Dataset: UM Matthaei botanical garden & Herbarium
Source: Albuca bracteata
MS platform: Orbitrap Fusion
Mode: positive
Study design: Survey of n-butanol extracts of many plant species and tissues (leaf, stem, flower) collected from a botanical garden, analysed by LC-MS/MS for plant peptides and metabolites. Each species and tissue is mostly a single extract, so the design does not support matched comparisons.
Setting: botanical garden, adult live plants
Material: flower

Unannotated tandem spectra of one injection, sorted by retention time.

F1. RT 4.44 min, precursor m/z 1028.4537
- big peaks, above 40% of base peak: 362.2531
- mid-size peaks, 10-40%: 181.0493, 344.2426, 524.3064, 1028.4530
- small peaks, below 10%: 132.0652, 199.0596, 278.2110, 290.2110, 308.2219, 325.0923, 326.2314, 343.1018, 386.2535, 404.2642, 506.2951, 524.3842, 1010.4415

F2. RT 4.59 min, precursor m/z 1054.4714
- big peaks, above 40% of base peak: 207.0651, 362.2530
- mid-size peaks, 10-40%: 344.2419, 524.3074
- small peaks, below 10%: 120.0698, 152.8276, 175.0391, 179.2090, 195.8739, 337.4172, 586.2712

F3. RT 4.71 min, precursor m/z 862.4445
- big peaks, above 40% of base peak: 191.0700
- mid-size peaks, 10-40%: 346.2591, 364.2684, 716.3833, 862.4406
- small peaks, below 10%: 71.0496, 85.0289, 129.0546, 280.2251, 292.2261, 328.2483, 335.1112, 353.1226, 364.2227, 406.2776, 698.3696, 745.7303, 844.4286

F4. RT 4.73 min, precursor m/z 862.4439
- big peaks, above 40% of base peak: 191.0700
- mid-size peaks, 10-40%: 364.2688, 716.3818, 862.4417
- small peaks, below 10%: 71.0497, 85.0290, 129.0544, 259.1639, 264.9839, 292.2274, 328.2504, 335.1103, 346.2584, 353.1222, 368.9597, 450.3880, 640.4672, 698.3663

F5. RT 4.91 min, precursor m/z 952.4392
- big peaks, above 40% of base peak: 346.2585
- mid-size peaks, 10-40%: 121.0287, 328.2475, 508.3130, 952.4384
- small peaks, below 10%: 79.0956, 241.1725, 265.0712, 283.0824, 288.9663, 310.2384, 427.7785, 548.4282, 637.4509

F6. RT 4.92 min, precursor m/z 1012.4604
- big peaks, above 40% of base peak: 181.0493, 346.2582
- mid-size peaks, 10-40%: 328.2476, 508.3111, 1012.4583
- small peaks, below 10%: 132.0654, 199.0601, 262.2167, 268.2263, 274.2158, 292.2265, 310.2372, 325.0914, 343.1012, 370.2591, 388.2697, 490.3013, 994.4494

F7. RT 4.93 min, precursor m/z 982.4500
- big peaks, above 40% of base peak: 151.0389, 346.2582
- mid-size peaks, 10-40%: 328.2478, 508.3118, 982.4460
- small peaks, below 10%: 93.8772, 132.0654, 169.0492, 292.2271, 295.0823, 310.2383, 313.0918, 438.6751, 452.3815, 490.3046, 639.0458, 746.9929, 932.4714

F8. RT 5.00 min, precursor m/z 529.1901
- big peaks, above 40% of base peak: 185.0417, 353.1563
- mid-size peaks, 10-40%: 361.0738, 529.1880
- small peaks, below 10%: 67.0476, 139.0948, 178.9294, 191.1038, 199.0206, 342.0098, 387.1163

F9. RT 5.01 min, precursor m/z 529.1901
- big peaks, above 40% of base peak: 185.0419, 353.1564
- mid-size peaks, 10-40%: 361.0734, 529.1901
- small peaks, below 10%: 56.0323, 167.0309, 191.1033, 199.0211, 332.6881, 420.4978

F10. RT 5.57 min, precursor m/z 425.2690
- big peaks, above 40% of base peak: 251.1793, 269.1899
- mid-size peaks, 10-40%: 107.0854, 133.1015, 145.1008, 147.1162, 157.1015, 159.1164, 163.0758, 199.1482, 210.1401, 241.1945, 279.2095, 287.2010, 297.2219, 407.2572
- small peaks, below 10%: 139.0741, 183.1163

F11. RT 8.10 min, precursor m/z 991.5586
- big peaks, above 40% of base peak: 681.3398, 905.4844, 945.5140, 973.5468, 991.5571
- mid-size peaks, 10-40%: 347.0951, 740.3559, 753.3664, 795.4114, 809.4250, 823.4473, 863.4828, 865.4552
- small peaks, below 10%: 405.1391, 547.2409, 673.8631, 835.4206, 903.5027

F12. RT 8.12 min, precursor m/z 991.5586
- big peaks, above 40% of base peak: 865.4537, 945.5160, 991.5541
- mid-size peaks, 10-40%: 347.0950, 363.0888, 681.3445, 753.3638, 863.4708, 905.4816, 973.5546
- small peaks, below 10%: 642.8139, 713.3378, 747.2617, 893.4799, 903.4984, 904.4935, 915.5018, 945.3309

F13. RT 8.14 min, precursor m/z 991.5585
- big peaks, above 40% of base peak: 865.4511, 905.4874, 945.5161, 991.5532
- mid-size peaks, 10-40%: 681.3447, 863.4709, 973.5441
- small peaks, below 10%: 85.0424, 160.8202, 341.2709, 347.0927, 625.2781, 753.3673, 823.4339, 894.1723, 904.5152, 954.7584
